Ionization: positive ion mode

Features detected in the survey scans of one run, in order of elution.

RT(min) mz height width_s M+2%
5.24 135.967 2.5e1 6 -
5.25 100.958 3.3e1 20 -
5.25 135.970 2.7e1 28 -
5.26 537.105 6.2e1 6 -
5.26 178.989 4.8e1 6 -
5.27 799.296 4.2e1 3 -
5.27 142.990 4.0e1 6 -
5.27 481.186 3.3e1 4 -
5.27 119.957 2.9e1 14 -
5.27 539.109 2.4e1 5 -
5.28 116.966 3.0e1 9 -
5.29 427.045 5.0e1 3 -
5.29 297.081 3.3e1 3 -
5.29 186.967 9.6e1 9 -
5.29 427.050 3.9e1 4 -
5.29 185.112 3.1e1 3 -
5.30 139.986 7.7e1 20 -
5.30 108.963 2.5e1 5 -
5.32 108.906 2.6e1 5 -
5.34 124.957 2.5e1 7 -
5.35 502.164 5.7e1 3 -
5.35 149.021 3.9e1 19 -
5.35 156.989 2.6e1 12 -
5.37 267.892 2.3e1 8 -
5.38 159.062 4.0e1 5 -
5.38 108.961 3.0e1 22 -
5.40 141.956 8.9e1 12 -
5.40 102.506 2.7e1 50 -
5.41 149.932 7.0e1 26 -
5.41 128.948 3.7e1 4 -
5.42 658.226 4.6e1 3 -
5.43 186.951 4.6e1 4 -
5.43 149.022 4.2e1 12 -
5.43 116.962 2.8e1 5 -
5.44 142.989 4.8e1 15 -
5.44 126.966 2.7e1 17 -
5.45 871.310 2.4e1 4 -
5.45 124.960 2.3e1 19 -
5.46 186.978 7.3e1 4 -
5.46 302.857 2.6e1 5 -
5.47 281.049 3.0e1 14 -
5.49 382.837 2.5e1 9 -
5.50 133.974 5.0e1 80 -
5.50 114.956 4.0e1 6 -
5.50 505.135 3.5e1 3 -
5.52 146.060 2.6e1 4 -
5.52 116.967 2.5e1 4 -
5.53 130.064 9.1e1 3 -
5.53 381.021 2.4e1 3 -
5.55 154.967 8.5e1 7 -
5.57 313.903 2.7e1 3 -
5.57 141.987 2.4e1 4 -
5.59 186.970 9.7e1 5 -
5.59 297.075 3.2e1 4 -
5.60 140.992 1.0e2 33 -
5.62 745.261 8.7e1 4 -
5.63 119.957 3.7e1 56 -
5.63 100.959 3.4e1 12 -
5.64 202.124 8.5e1 5 -
5.64 207.157 6.6e1 5 -
5.64 229.137 5.8e1 4 -
5.65 718.243 5.6e1 5 -
5.66 141.959 8.1e1 8 -
5.66 603.279 4.7e1 4 -
5.66 149.020 3.4e1 4 -
5.67 149.931 7.1e1 20 -
5.67 126.968 3.6e1 10 -
5.67 649.275 2.5e1 3 -
5.68 182.961 6.0e1 21 -
5.69 297.079 3.9e1 24 -
5.69 130.963 3.0e1 5 -
5.70 178.986 4.8e1 5 -
5.70 331.204 3.0e1 4 -
5.70 382.829 2.4e1 10 -
5.72 809.318 6.6e1 3 -
5.72 114.960 4.9e1 11 -
5.73 581.203 2.9e1 2 -
5.73 313.902 2.4e1 8 -
5.75 177.052 5.4e1 8 -
5.76 141.957 8.3e1 71 -
5.78 142.985 4.6e1 14 -
5.78 726.362 2.3e1 4 -
5.79 171.147 2.9e1 6 -
5.80 187.925 2.7e1 5 -
5.80 300.856 2.4e1 4 -
5.81 299.943 4.0e1 3 -
5.81 153.956 2.5e1 5 -
5.82 128.051 5.0e1 3 -
5.82 297.945 3.4e1 4 -
5.82 293.972 3.3e1 3 -
5.82 194.043 2.8e1 3 -
5.83 241.195 7.2e1 4 -
5.83 116.962 3.0e1 3 -
5.83 139.986 6.6e1 36 -
5.83 161.092 3.9e1 3 -
5.83 297.076 2.8e1 7 -
5.84 126.965 3.2e1 39 -
5.84 100.956 2.9e1 7 -
5.87 311.123 6.4e1 3 -
5.87 340.127 4.4e1 5 -
